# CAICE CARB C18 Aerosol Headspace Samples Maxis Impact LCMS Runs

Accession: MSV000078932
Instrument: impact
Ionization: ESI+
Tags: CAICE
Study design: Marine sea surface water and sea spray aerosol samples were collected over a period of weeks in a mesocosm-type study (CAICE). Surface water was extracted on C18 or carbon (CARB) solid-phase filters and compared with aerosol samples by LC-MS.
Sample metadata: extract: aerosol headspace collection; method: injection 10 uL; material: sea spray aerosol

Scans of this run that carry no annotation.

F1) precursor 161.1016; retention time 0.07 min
strong (>30%): 132.067
medium (5-30%): 47.003 98.965 99.861 119.059 121.007 121.071 129.094 131.060 131.083 133.071 143.062 145.076 146.083 147.090
weak (<5%): 53.010 78.889 102.996 103.953 104.048 118.057 130.040 134.134

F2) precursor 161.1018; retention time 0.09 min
strong (>30%): 132.068 145.074
medium (5-30%): 71.914 72.930 78.930 92.049 98.974 101.025 102.063 102.963 112.993 119.057 119.060 120.944 123.030 131.061 133.071 134.077 143.062 144.089 146.080 147.085 159.091
weak (<5%): 68.993 104.048 104.993

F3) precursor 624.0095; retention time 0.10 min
strong (>30%): 622.028
medium (5-30%): 477.988 540.005
weak (<5%): 287.941 289.947 311.941 331.955 351.961 393.970 413.974 415.970 455.984 457.977 475.992 476.993 541.011 558.013 559.021

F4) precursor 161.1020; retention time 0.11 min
strong (>30%): 119.060 132.068 145.077
medium (5-30%): 91.060 94.096 98.945 101.949 113.987 118.054 120.057 129.162 131.029 131.062 133.071 139.082 143.061 146.060 146.083 147.081 152.988
weak (<5%): 75.886 95.030 98.971 116.977 117.903 121.001 145.014

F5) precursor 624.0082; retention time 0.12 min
strong (>30%): 622.029
medium (5-30%): 540.005 558.017
weak (<5%): 125.990 331.953 351.968 353.959 393.972 413.979 415.976 455.991 457.984 475.993 477.990 541.008

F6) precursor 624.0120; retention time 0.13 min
strong (>30%): 622.029
medium (5-30%): 477.989 540.007 558.016
weak (<5%): 274.936 287.949 289.945 290.932 291.933 329.956 331.954 333.949 351.961 353.956 393.971 395.971 413.974 415.974 455.993 475.995 541.005

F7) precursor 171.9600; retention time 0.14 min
strong (>30%): 119.058 131.060 132.069 145.076
medium (5-30%): 68.062 105.961 120.049 130.081 131.964 132.962 146.091 149.958 150.958 157.073 157.093 158.088 164.989
weak (<5%): 135.036

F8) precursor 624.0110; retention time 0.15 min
strong (>30%): 622.029
medium (5-30%): 477.989 540.006
weak (<5%): 247.935 269.940 274.931 292.934 309.947 311.948 331.956 393.968 395.961 411.972 413.974 415.973 455.985 457.984 475.989 478.984 541.011 558.016 602.022

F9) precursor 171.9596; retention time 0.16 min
strong (>30%): 132.068
medium (5-30%): 54.053 71.903 95.063 114.947 119.042 119.065 125.906 126.894 131.059 132.963 133.056 133.079 137.033 141.017 145.076 146.087 150.965 156.063 157.075 158.081
weak (<5%): 103.936 155.056

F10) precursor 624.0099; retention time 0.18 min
strong (>30%): 622.029
medium (5-30%): 477.991 540.004
weak (<5%): 125.990 274.936 289.942 331.957 351.962 393.974 413.980 415.976 416.975 455.992 456.988 475.991 541.010 558.016

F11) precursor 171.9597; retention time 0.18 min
strong (>30%): 131.059 132.068
medium (5-30%): 83.062 104.058 111.080 115.940 119.058 130.970 131.956 132.957 133.076 145.076 147.095 152.951 157.078 160.108 163.023
weak (<5%): 47.911 90.902 114.948 118.050 131.991 132.151 142.955 150.967 158.071

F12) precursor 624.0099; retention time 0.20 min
strong (>30%): 622.029
medium (5-30%): 477.990 540.006
weak (<5%): 267.943 289.941 290.927 291.938 351.959 353.957 393.973 413.974 415.973 455.990 475.989 478.995 541.009 558.016

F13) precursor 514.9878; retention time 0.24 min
strong (>30%): 104.991 186.996 269.000
medium (5-30%): 164.922 188.000 270.001 306.853 366.850 426.781 427.781 442.773 448.786
weak (<5%): 79.084 105.996 128.957 180.894 206.942 232.909 246.924 262.982 366.881 366.911 414.485 426.921 448.855 450.780 509.829 510.794

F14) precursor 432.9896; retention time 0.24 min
strong (>30%): 104.992 164.920 186.995 268.999
medium (5-30%): 53.016 72.024 135.082 159.879 184.888 188.000 196.917 269.992 287.814 306.856 308.844 364.830 370.834 428.783
weak (<5%): 105.998 164.953 165.917 185.815 189.241 196.872 262.984 366.861 367.860 388.823 399.140 426.777

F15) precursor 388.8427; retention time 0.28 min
strong (>30%): 164.921
medium (5-30%): 166.919 246.926 306.853
weak (<5%): 104.994 109.956 125.015 135.170 140.957 147.985 162.937 165.917 166.893 167.188 176.980 180.896 186.998 187.952 222.880 222.976 226.870 228.987 242.890 244.961 246.998 248.922 248.999 256.775 261.931 306.945 308.849 310.866 322.876 322.912 324.873 343.989

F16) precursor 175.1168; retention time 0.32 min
strong (>30%): 132.068
medium (5-30%): 98.974 131.060 133.070 145.077 146.084
weak (<5%): 58.063 98.918 104.050 105.054 107.870 113.947 116.984 119.060 120.014 124.975 134.992 140.948 160.099 173.113

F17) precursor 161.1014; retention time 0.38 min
strong (>30%): 131.062 132.067
medium (5-30%): 55.020 73.970 77.112 83.882 95.096 95.866 98.935 105.122 119.060 120.059 128.016 131.909 131.932 131.981 133.072 134.069 142.131 145.075 146.034 146.083
weak (<5%): 73.091

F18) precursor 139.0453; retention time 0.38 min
strong (>30%): 93.043 121.040
medium (5-30%): 61.038 65.942 88.004 94.062 107.078 119.036 120.918 122.043 137.051
weak (<5%): 82.070 123.021

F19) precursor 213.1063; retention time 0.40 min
strong (>30%): 169.076 196.088 211.098
medium (5-30%): 61.076 65.949 132.067 142.960 145.074 146.083 156.068 159.093 167.062 170.079 170.083 179.062 180.061 181.065 183.086 184.088 194.075 195.080 197.092 198.087
weak (<5%): 95.061 96.065 105.039 110.076 113.044 119.060 132.954 144.065 154.052 155.064 156.961 168.068 196.136

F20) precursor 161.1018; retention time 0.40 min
strong (>30%): 131.059 132.066 145.077
medium (5-30%): 56.056 65.928 98.051 102.049 102.963 104.044 105.052 107.884 110.049 114.091 115.940 119.059 130.047 132.975 133.070 133.090 134.043 146.082

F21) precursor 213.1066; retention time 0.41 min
strong (>30%): 169.077 196.089 211.099
medium (5-30%): 107.075 118.072 119.062 123.077 129.039 130.059 131.061 132.070 132.960 142.948 144.075 145.076 150.116 150.971 155.063 157.075 167.066 168.067 170.073 172.093 173.020 178.127 179.058 180.067 182.108 184.090 185.083 186.103 194.071 195.078 197.096 198.100 210.090

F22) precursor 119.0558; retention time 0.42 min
strong (>30%): 119.058
medium (5-30%): 65.597 77.306 81.439 92.045 93.046 96.476

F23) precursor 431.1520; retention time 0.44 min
strong (>30%): 161.070 269.114
medium (5-30%): 52.899 115.859 122.997 141.043 142.941 145.075 159.056 162.078 163.162 164.915 172.025 172.135 177.038 184.065 191.075 197.063 198.074 207.008 215.080 223.106 229.047 233.094 251.101 252.115 262.890 264.091 269.012 270.120 289.003 298.993 301.992 313.881 315.041 329.076

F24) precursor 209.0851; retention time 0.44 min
strong (>30%): 132.067 145.076 161.071
medium (5-30%): 75.069 78.028 87.935 104.993 111.057 114.953 118.962 119.064 121.073 124.045 126.941 128.055 131.062 133.073 143.070 144.070 146.078 146.857 147.053 148.060 157.101 161.036 162.071 163.084 164.086 173.044 173.067 174.075 184.085 189.137 191.084 193.096 194.074

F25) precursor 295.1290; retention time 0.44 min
strong (>30%): 223.108
medium (5-30%): 91.079 96.997 98.977 131.060 132.067 132.955 133.047 133.078 135.966 136.921 142.938 145.075 149.959 150.072 156.958 157.023 157.068 158.088 159.090 161.073 166.069 169.085 172.059 173.000 175.017 185.068 187.053 187.088 187.123 192.999 196.945 205.097 206.103 224.111 229.020

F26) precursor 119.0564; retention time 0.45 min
strong (>30%): 92.048
medium (5-30%): 91.038 93.053 102.035
weak (<5%): 103.034

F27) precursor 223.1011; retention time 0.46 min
strong (>30%): 131.060 132.069 145.077 159.092 175.088 187.088 205.098
medium (5-30%): 119.061 133.075 146.083 149.072 157.076 158.084 160.094 161.074 162.075 169.076 174.078 176.089 188.091 206.107
weak (<5%): 104.052 120.994 131.088 133.106 135.053 143.056 144.072 155.163 156.984 159.055 168.071 171.085 172.117 176.021 189.112

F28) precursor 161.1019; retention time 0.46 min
strong (>30%): 131.060 132.068 145.077 146.085 161.105
medium (5-30%): 67.935 80.051 98.977 101.014 116.116 117.065 119.061 121.003 133.070 145.923 156.066 159.104
weak (<5%): 133.033

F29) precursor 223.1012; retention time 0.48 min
strong (>30%): 131.061 132.068 133.075 145.076 159.092 161.073 175.088 187.088 205.098
medium (5-30%): 119.062 146.077 148.064 149.075 156.068 157.077 158.084 160.094 169.077 174.073 177.094 188.093 206.100
weak (<5%): 103.050 109.084 126.831 130.071 147.093 149.017 157.974 159.053 163.066 171.046 185.069 186.092 189.099 205.133

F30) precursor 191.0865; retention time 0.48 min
strong (>30%): 119.060
medium (5-30%): 92.047 120.063 131.060 132.069 133.016 133.075 151.022 189.143
weak (<5%): 49.999 76.969 93.998 97.028 113.025 116.994 121.994 123.908 124.970 129.059 132.962 149.044 150.046 151.061 153.025 156.931 157.077 167.060 169.031 169.062 174.967 175.087 175.175 178.911 185.095

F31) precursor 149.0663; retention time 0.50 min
strong (>30%): 131.060 132.067
medium (5-30%): 104.049 133.071 147.092
weak (<5%): 92.047 105.048 106.064 119.059 119.159 131.911 149.070

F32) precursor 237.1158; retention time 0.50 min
strong (>30%): 132.068 146.085 159.092 189.105 201.104 219.112
medium (5-30%): 86.121 98.976 115.055 118.052 119.062 122.964 127.033 131.064 136.919 136.998 145.075 147.091 148.070 149.039 150.987 169.039 170.971 173.107 174.066 175.084 175.106 177.019 177.046 179.014 183.089 184.095 190.109 201.065 220.118 235.112

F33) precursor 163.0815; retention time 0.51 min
strong (>30%): 132.068 145.077
medium (5-30%): 119.060 131.059 133.072 146.079
weak (<5%): 92.049 97.093 98.099 103.041 116.007 116.051 117.056 118.065 124.961 128.049 129.043 134.860 143.098 144.073 145.121 147.092 161.107

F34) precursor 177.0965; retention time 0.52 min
strong (>30%): 131.058 132.068 145.076 175.124
medium (5-30%): 98.974 104.048 119.059 133.071 146.083 147.087 157.086 159.092 160.093 161.075
weak (<5%): 72.959 78.904 81.100 95.060 96.111 97.902 106.062 116.994 118.053 122.134 154.979 157.026 158.082

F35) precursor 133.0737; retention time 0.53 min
strong (>30%): 133.077
medium (5-30%): 92.049 118.052
weak (<5%): 93.053 131.061

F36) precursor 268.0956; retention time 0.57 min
strong (>30%): 136.063
medium (5-30%): 119.034 133.076 134.079 137.064 152.057
weak (<5%): 63.896 93.048 93.086 94.037 102.978 105.071 122.006 122.995 132.058 132.076 134.888 135.031 135.078 135.107 138.063 148.961 153.041 160.914 195.974 202.104 208.955

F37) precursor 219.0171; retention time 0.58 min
strong (>30%): 147.092
medium (5-30%): 58.002 86.944 87.885 98.975 107.022 131.059 132.068 133.080 145.071 148.093 149.070 160.118 161.072 205.200
weak (<5%): 60.083 84.938 115.955 116.090 116.942 119.059 130.999 135.054 136.930 143.012 143.965 149.087 152.973 157.075 158.995 159.096 160.048 160.098 173.086 175.080 203.149

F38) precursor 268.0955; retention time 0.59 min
strong (>30%): 136.062
medium (5-30%): 110.032 119.035 133.077 134.077 135.027 137.065 148.937 152.058 168.925
weak (<5%): 54.026 97.978 113.059 115.032 116.932 120.044 121.042 123.127 130.931 131.952 132.962 137.043 142.967 142.983 148.065 154.999 166.014 167.913 178.900 186.936 194.909 194.976 201.113 203.943 207.987 232.957

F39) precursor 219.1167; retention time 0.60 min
strong (>30%): 132.068 147.092
medium (5-30%): 98.972 119.061 131.060 148.097 185.074 185.093
weak (<5%): 57.889 65.995 96.940 97.984 104.893 106.123 116.852 118.979 122.147 129.063 133.106 136.919 140.007 144.005 145.073 151.077 157.076 158.076 158.094 159.053 160.106 161.070 161.104 175.130 177.104 198.981 217.175

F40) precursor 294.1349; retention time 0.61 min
strong (>30%): 223.109
medium (5-30%): 131.056 132.064 133.076 145.077 159.091 161.071 175.086 187.088 205.099 224.112
weak (<5%): 116.938 131.004 131.949 146.082 147.092 148.091 157.084 158.083 169.073 172.988 173.962 176.089 177.138 185.111 188.088 206.102 207.109 222.966 223.058 223.180 225.122 233.938 235.112 245.004 245.957
